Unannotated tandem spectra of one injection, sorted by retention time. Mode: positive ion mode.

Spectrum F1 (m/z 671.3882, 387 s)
strong (>30%): 117.070 220.940 226.959 249.117 288.927 289.140 335.107 493.280 601.250 612.386 626.299 665.812 668.284 669.397

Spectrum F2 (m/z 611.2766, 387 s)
strong (>30%): 466.241 531.182 538.257 539.265 549.284 550.288 566.287 567.297 568.303 569.293
medium (5-30%): 109.066 494.492 594.269 608.407

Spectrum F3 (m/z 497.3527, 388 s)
strong (>30%): 209.117 313.254 327.227 329.248 347.256 381.164 495.343
medium (5-30%): 119.090 180.106 282.147 371.159 374.268 409.145 409.296

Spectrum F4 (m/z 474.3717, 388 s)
strong (>30%): 236.148
medium (5-30%): 144.104 145.107 159.111 161.015 161.090 203.175 236.186 237.150 238.150 256.097 383.207 439.286 456.372

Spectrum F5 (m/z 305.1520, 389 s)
strong (>30%): 305.155
medium (5-30%): 104.105 109.098 117.070 121.104 141.069 182.095 184.071 222.119 234.169 237.113 239.024 267.135 271.010

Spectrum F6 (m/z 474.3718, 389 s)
strong (>30%): 236.149 474.378
medium (5-30%): 67.914 135.083 175.077 176.116 236.095 247.066 258.184 332.655 341.358 409.238 456.363 457.357

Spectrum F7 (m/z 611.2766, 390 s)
strong (>30%): 259.049 291.218 320.909 340.124 537.248 538.261 540.266 549.281 551.264 565.293 567.296 568.282 568.320 579.262

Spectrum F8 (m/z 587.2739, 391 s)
strong (>30%): 109.064 171.046 173.132 175.112 187.071 206.147 223.146 241.062 271.138 274.880 282.237 293.154 425.227 516.302

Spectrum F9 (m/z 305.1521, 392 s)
strong (>30%): 305.156
medium (5-30%): 93.869 115.040 144.087 147.082 163.917 197.135 205.160 210.967 215.136 228.975 243.218 268.121 303.168

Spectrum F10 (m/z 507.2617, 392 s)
strong (>30%): 176.989 184.076 195.001 313.270 415.225 507.267
medium (5-30%): 90.972 110.946 138.094 196.003 251.122 290.024 314.289 428.842

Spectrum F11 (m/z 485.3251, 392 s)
strong (>30%): 313.270 372.251 373.255
medium (5-30%): 105.077 121.105 155.012 194.931 247.059 314.276 315.283 349.231 373.309 386.236 483.183

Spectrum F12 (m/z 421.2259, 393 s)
strong (>30%): 146.981 221.055 321.145 421.229
medium (5-30%): 141.083 155.016 164.991 179.140 184.972 203.044 222.053 322.145 341.266 419.274

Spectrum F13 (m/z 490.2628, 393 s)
strong (>30%): 490.270
medium (5-30%): 204.132 219.089 220.940 257.258 269.217 288.906 321.143 376.176 395.209 420.173 421.159 421.236 438.190

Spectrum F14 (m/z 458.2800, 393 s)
strong (>30%): 398.264 399.266
medium (5-30%): 91.069 121.109 175.955 178.010 204.986 249.122 255.111 283.280 319.228 398.480 400.276 445.692

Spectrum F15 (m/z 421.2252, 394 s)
strong (>30%): 146.982 221.054 321.143
medium (5-30%): 149.131 159.116 199.150 203.045 211.042 226.902 227.973 289.184 294.710 345.171 364.180

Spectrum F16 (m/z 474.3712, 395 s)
strong (>30%): 236.150 474.377
medium (5-30%): 144.105 162.110 166.973 237.154 360.248 361.258 456.369
weak (<5%): 147.115 315.092 395.300 457.370 457.478

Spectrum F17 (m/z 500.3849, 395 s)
strong (>30%): 497.353 498.362 500.392
medium (5-30%): 107.965 159.116 185.078 191.184 293.130 355.181 355.243 398.016 434.212 458.249 482.382

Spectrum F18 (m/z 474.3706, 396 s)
strong (>30%): 236.148
medium (5-30%): 127.151 128.059 197.050 202.181 233.095 237.153 287.127 339.189 360.245 361.251 412.384 456.367 457.374

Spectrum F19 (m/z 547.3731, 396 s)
strong (>30%): 104.106 142.936 164.922 176.085 184.072 251.118 274.913 341.656 371.156 388.920 399.168 458.915 461.083 465.266

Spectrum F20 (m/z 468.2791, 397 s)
strong (>30%): 149.099 212.083 213.068 230.095 232.089
medium (5-30%): 160.114 176.106 195.055 197.050 214.079 215.064 231.098 305.268 436.259

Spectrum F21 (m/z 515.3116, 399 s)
strong (>30%): 107.967 175.952 185.046 198.973 203.192 219.080 259.167 265.151 276.059 340.880 353.259 363.181 387.116 512.452

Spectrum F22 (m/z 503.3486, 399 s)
strong (>30%): 104.109 216.920 273.015 273.193 319.186 351.280 371.156 372.145 383.257 411.274 419.198 465.318 500.394 501.254

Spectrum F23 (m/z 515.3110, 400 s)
strong (>30%): 104.108 109.098 119.087 142.938 205.119 211.140 231.157 267.088 292.152 295.136 359.137 366.091 380.832 513.310

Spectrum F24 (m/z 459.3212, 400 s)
strong (>30%): 459.326
medium (5-30%): 188.114 190.164 206.124 213.178 222.130 225.172 253.108 306.130 326.174 347.254 355.199 379.145 457.298

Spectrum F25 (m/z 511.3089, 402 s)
strong (>30%): 104.112 339.287 509.289
medium (5-30%): 95.091 181.023 195.103 220.936 227.198 239.104 325.039 371.158 371.212 433.167 439.298

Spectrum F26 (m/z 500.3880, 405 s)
strong (>30%): 236.146 237.147 327.124 327.287 345.240 497.358 498.348 500.395
medium (5-30%): 123.042 131.086 169.039 252.077 315.201 482.387

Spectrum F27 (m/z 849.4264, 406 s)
strong (>30%): 309.115
medium (5-30%): 310.115 327.124 328.130
weak (<5%): 311.117 311.149 318.132 328.186 454.269 495.252 497.376 677.346 713.371 716.431

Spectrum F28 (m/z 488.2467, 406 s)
strong (>30%): 406.234 452.277 488.253
medium (5-30%): 121.118 150.131 187.117 221.118 236.146 240.059 249.153 278.059 294.108 349.111 437.248

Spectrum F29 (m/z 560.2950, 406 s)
strong (>30%): 211.144 309.116 310.116 327.128 345.138
medium (5-30%): 119.083 155.082 168.089 169.097 266.123 271.174 272.173 273.176 495.336

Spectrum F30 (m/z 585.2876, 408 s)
strong (>30%): 315.133
medium (5-30%): 133.096 150.057 208.095 226.954 262.918 271.307 279.155 296.149 316.131 317.154 334.006 519.108 583.468

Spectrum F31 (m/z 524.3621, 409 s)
strong (>30%): 205.120
medium (5-30%): 104.106 159.081 161.099 184.072 187.108 206.122
weak (<5%): 124.996 147.079 149.060 167.959 169.101 269.135 368.223

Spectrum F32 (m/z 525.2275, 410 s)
strong (>30%): 205.121
medium (5-30%): 104.106 147.139 163.070 173.086 175.923 184.072 206.126 240.095 353.214 386.184 478.299 487.345 523.275

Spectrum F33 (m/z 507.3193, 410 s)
strong (>30%): 104.106 131.083 150.131 221.149 231.112 236.917 270.308 291.856 349.033 353.304 371.219 416.833 435.244 469.185

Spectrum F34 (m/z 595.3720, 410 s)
strong (>30%): 105.070 173.092 188.071 220.930 225.976 243.941 248.118 304.902 320.230 321.251 331.208 379.226 385.164 453.332

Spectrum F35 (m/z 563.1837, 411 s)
strong (>30%): 561.399
medium (5-30%): 122.068 209.129 217.043 223.131 270.318 295.239 301.136 306.138 316.149 373.266 378.858 442.428 455.258

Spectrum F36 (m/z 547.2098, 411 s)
strong (>30%): 547.216
medium (5-30%): 104.107 194.939 198.113 205.123 211.023 241.139 245.114 246.115 249.197 326.101 359.182 494.238 530.193

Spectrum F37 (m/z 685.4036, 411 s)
strong (>30%): 685.412
medium (5-30%): 275.124 288.922 355.245 379.909 385.140 429.236 434.879 503.390 537.903 551.383 552.850 563.312 683.439

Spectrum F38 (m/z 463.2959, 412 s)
strong (>30%): 463.301
medium (5-30%): 107.962 186.082 215.088 220.936 235.129 269.194 293.177 337.167 398.320 415.177
weak (<5%): 178.953 218.947 393.248

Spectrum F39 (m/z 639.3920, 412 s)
strong (>30%): 639.402
medium (5-30%): 467.291 485.303 547.348 621.389 622.393
weak (<5%): 242.947 274.154 393.233 418.867 427.856 449.286 486.310 549.329

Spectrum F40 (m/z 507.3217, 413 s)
strong (>30%): 507.328
medium (5-30%): 104.109 110.061 214.118 233.079 236.919 444.303 468.332 469.249 504.323 504.368
weak (<5%): 115.073 265.176 445.313

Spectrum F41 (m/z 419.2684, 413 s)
strong (>30%): 112.051 142.066 169.093 171.061 192.093 193.060 193.165 239.095 293.138 293.265 331.150 333.168 353.184 354.134

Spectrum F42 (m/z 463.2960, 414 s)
strong (>30%): 294.313 463.302
medium (5-30%): 109.099 119.087 159.105 161.128 217.908 276.194 337.159 363.222 394.097 394.176 395.184 433.203

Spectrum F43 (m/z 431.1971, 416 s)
strong (>30%): 205.122 429.320 431.193
medium (5-30%): 98.097 158.963 163.145 206.124 245.114 295.161 311.304 356.221 359.177 371.197 427.145

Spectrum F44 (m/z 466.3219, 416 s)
strong (>30%): 294.314
medium (5-30%): 112.113 173.079 178.119 181.119 198.112 255.178 295.318 312.326 313.334 344.173 370.312 463.308 464.309

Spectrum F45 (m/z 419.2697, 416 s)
strong (>30%): 149.092 173.097 197.049 207.131 242.080 246.147 293.133 297.171 304.937 308.846 349.183 350.180 377.138 417.371

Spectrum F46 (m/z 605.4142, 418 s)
strong (>30%): 605.422
medium (5-30%): 161.096 228.936 266.963 281.069 293.176 299.193 309.238 310.938 337.096 360.294 382.919 452.288 597.764

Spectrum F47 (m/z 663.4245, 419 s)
strong (>30%): 326.254 352.227 399.249 451.286 452.280 565.378
medium (5-30%): 103.063 227.953 392.883 423.272 528.224 531.128 660.370 663.419

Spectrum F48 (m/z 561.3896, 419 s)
strong (>30%): 165.032 195.007 220.931 229.162 231.155 289.103 296.055 305.248 367.156 446.273 480.284 503.259 543.436 559.395

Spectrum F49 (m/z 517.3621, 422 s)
strong (>30%): 517.368
medium (5-30%): 140.063 176.991 179.012 244.134 319.166 327.149 331.168 337.215 353.225 385.277 443.265 493.818 515.822

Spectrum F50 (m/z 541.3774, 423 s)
strong (>30%): 251.124 389.266
medium (5-30%): 123.077 191.005 225.064 242.926 252.118 347.210 371.296 379.165 390.277 479.340 480.346 481.357

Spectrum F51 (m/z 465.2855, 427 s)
strong (>30%): 465.292
medium (5-30%): 101.058 109.103 111.007 129.983 132.990 135.117 322.661 333.210 385.173 386.175 396.296 417.220 419.194

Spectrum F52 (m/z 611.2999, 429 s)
strong (>30%): 147.076 169.093 173.079 200.958 284.075 288.919 289.193 317.169 357.243 387.198 453.205 492.280 595.447 608.416

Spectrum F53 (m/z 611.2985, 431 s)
strong (>30%): 611.306
medium (5-30%): 137.089 159.076 159.116 175.117 239.141 310.242 321.169 404.873 507.216 553.342 594.375 599.305 609.316

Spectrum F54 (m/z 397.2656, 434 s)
strong (>30%): 139.111 159.111 185.129 186.150 191.176 280.172 281.178 306.187 333.214 335.146 351.167 365.256 381.261 395.249

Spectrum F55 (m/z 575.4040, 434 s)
strong (>30%): 95.083 195.123 247.091 253.219 269.158 287.165 288.916 304.909 392.326 493.290 506.235 513.222 515.352 573.357

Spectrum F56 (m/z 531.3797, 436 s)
strong (>30%): 531.386
medium (5-30%): 128.950 231.078 237.144 262.925 305.215 351.216 352.220 441.302 472.257 472.305 495.336 496.341 497.351

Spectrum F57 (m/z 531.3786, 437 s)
strong (>30%): 99.028 173.076 198.956 221.120 243.146 262.917 280.908 283.083 324.903 343.220 376.021 470.238 495.347 496.350

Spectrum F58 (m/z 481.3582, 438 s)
strong (>30%): 191.102 313.252 329.243 330.245 341.248 397.309 452.784 463.357 479.222
medium (5-30%): 147.116 342.255 349.292 398.310 435.205

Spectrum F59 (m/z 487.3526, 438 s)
strong (>30%): 123.118 128.105 129.055 176.990 209.128 331.199 367.194 368.199 379.295 485.300 485.335
medium (5-30%): 168.929 276.100 447.279

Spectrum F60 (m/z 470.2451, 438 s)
strong (>30%): 97.066 112.987 123.040 192.116 205.117 213.081 226.948 227.109 245.111 248.124 251.176 334.150 352.225 369.242

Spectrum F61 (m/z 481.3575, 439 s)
strong (>30%): 329.243 341.240
medium (5-30%): 175.107 191.103 203.186 313.253 314.249 330.249 331.256 343.221 351.276 392.930 397.309 398.309

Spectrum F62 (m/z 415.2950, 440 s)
strong (>30%): 209.135 280.173 294.187 303.211 413.256
medium (5-30%): 141.091 144.138 186.146 187.148 238.180 281.182 306.190 319.225 345.230

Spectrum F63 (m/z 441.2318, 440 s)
strong (>30%): 151.096 233.113 258.872 283.201 368.190 395.203 395.898 410.275 411.272 438.237
medium (5-30%): 107.969 109.100 136.114 181.085

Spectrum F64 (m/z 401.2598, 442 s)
strong (>30%): 399.308
medium (5-30%): 109.101 139.006 153.091 163.153 171.115 177.164 189.005 197.043 213.164 217.069 267.115 298.132 311.246

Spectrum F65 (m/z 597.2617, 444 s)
strong (>30%): 553.282 554.283 597.270
medium (5-30%): 121.098 137.093 343.918 353.244 503.253 504.240 522.258 553.211 565.326 579.259 580.264

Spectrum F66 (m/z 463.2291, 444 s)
strong (>30%): 343.192 344.205
medium (5-30%): 137.021 145.104 185.129 194.930 220.933 253.140 256.900 305.198 337.208 342.745 361.206 377.265

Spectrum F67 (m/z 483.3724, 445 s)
strong (>30%): 483.377
medium (5-30%): 135.006 148.077 166.944 215.129 219.129 220.927 242.246 252.124 283.069 296.255 330.248 337.276 345.169

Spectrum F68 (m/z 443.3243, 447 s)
strong (>30%): 141.090 144.142 163.142 165.100 170.151 175.140 177.121 199.141 203.185 221.116 236.143 281.185 318.886 407.042

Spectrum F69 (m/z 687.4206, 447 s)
strong (>30%): 201.127 315.173 334.199 347.874 357.163 377.264 383.157 385.254 402.250 404.922 476.855 488.819 509.423 627.387

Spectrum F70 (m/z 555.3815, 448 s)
strong (>30%): 555.389
medium (5-30%): 131.086 158.965 184.072 203.138 225.991 267.121 343.217 409.166 431.342 527.189 535.234 553.144 553.368

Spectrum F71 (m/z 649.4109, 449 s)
strong (>30%): 347.195
medium (5-30%): 337.271 348.199 349.200
weak (<5%): 115.052 206.164 336.286 338.277 347.351 379.065 592.383 647.455

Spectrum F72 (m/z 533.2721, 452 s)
strong (>30%): 533.279
medium (5-30%): 107.969 158.963 173.082 201.112 240.151 262.927 273.173 286.189 291.231 303.181 355.219 497.381 531.350

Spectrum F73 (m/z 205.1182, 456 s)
strong (>30%): 102.047 105.069 115.054 133.064 144.059 148.053 155.061 157.064 158.070 159.077 163.076 172.085
medium (5-30%): 116.059 130.044

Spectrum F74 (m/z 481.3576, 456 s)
strong (>30%): 191.104 329.245 481.363
medium (5-30%): 128.953 175.109 189.181 192.111 262.923 314.246 329.298 330.247 348.205 373.190 479.355

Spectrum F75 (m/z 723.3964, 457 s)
strong (>30%): 373.200
medium (5-30%): 369.300 370.310 374.202 375.202 721.512
weak (<5%): 226.956 254.028 373.802 374.262 378.399 453.232 525.880 720.285

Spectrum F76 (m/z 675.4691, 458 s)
strong (>30%): 373.199 374.204
medium (5-30%): 109.103 200.949 226.949 325.265 325.279 326.276 369.291 375.208 403.310 615.266 633.982 644.868

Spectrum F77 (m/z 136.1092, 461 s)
strong (>30%): 120.079 121.087 134.098 136.110
medium (5-30%): 106.066 107.071 119.031 121.129 122.091

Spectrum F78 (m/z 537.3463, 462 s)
strong (>30%): 537.354
medium (5-30%): 149.130 158.967 200.947 231.132 237.113 267.205 285.266 343.931 431.184 446.349 475.355 477.335 497.321

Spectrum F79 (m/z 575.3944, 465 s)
strong (>30%): 299.195 300.196
medium (5-30%): 101.060 209.192 277.192 285.146 286.950 295.211 297.215 318.037 334.883 394.689 495.198 528.266

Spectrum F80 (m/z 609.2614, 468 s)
strong (>30%): 261.148 264.141 334.218 367.191 368.208 503.245 515.268 531.239 549.249 559.234 560.231 577.247 591.266 592.267

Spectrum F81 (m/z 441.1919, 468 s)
strong (>30%): 373.212
medium (5-30%): 121.066 123.082 131.091 203.170 240.130 249.129 262.101 267.138 324.180 339.240 374.217 374.287 375.227

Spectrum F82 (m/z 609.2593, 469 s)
strong (>30%): 200.951 367.196 531.246 532.237 539.148 559.245 591.263 592.272
medium (5-30%): 325.263 350.233 359.184 477.274 518.376 538.399

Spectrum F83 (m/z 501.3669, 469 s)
strong (>30%): 501.374
medium (5-30%): 95.089 132.093 163.110 169.161 203.030 249.107 299.199 313.181 373.211 385.236 389.242 427.220 435.199

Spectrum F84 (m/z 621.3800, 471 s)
strong (>30%): 200.958 287.195 311.291 349.210 350.236 534.245 537.253
medium (5-30%): 147.043 262.919 375.886 417.123 491.198 503.239 619.482

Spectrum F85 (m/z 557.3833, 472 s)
strong (>30%): 525.364 526.364 527.369
medium (5-30%): 121.063 174.075 175.106 220.092 320.010 349.203 350.209 412.266 429.145 499.299 535.224

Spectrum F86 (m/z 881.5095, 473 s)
strong (>30%): 135.085 411.176 418.212 421.919 446.081 481.367 485.187 487.206 554.231 674.391 676.434 694.195 743.399 879.564

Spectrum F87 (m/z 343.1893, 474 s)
strong (>30%): 343.190
medium (5-30%): 105.070 135.043 140.016 145.102 161.132 173.128 188.909 193.054 195.067 211.062 223.101 235.061 252.099

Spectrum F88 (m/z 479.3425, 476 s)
strong (>30%): 327.228 479.349
medium (5-30%): 107.050 188.106 217.124 255.170 297.160 311.238 328.234 329.233 403.300 413.330 449.138 461.341

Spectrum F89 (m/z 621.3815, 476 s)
strong (>30%): 343.186 474.234 475.253 501.232 503.344 517.232 532.211 534.214 535.347 538.244 560.197 563.357 565.350 607.250

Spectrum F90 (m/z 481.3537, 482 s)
strong (>30%): 327.229 479.351
medium (5-30%): 111.984 191.098 192.109 243.176 273.284 300.187 314.251 328.233 329.233 346.242 439.260 456.294

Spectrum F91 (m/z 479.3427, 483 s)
strong (>30%): 327.227 328.231 461.341
medium (5-30%): 175.101 187.098 203.132 243.133 258.162 311.235 324.878 329.232 359.273 451.335 476.326

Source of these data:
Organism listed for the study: Scleractinia
Instrument: maXis
Preparation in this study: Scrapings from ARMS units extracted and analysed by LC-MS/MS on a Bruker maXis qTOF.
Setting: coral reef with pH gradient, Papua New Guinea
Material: ARMS unit scrapings
Method: maXis qTOF LC-MS
Dataset: Papua New Guinea pH gradient ARMS
Repository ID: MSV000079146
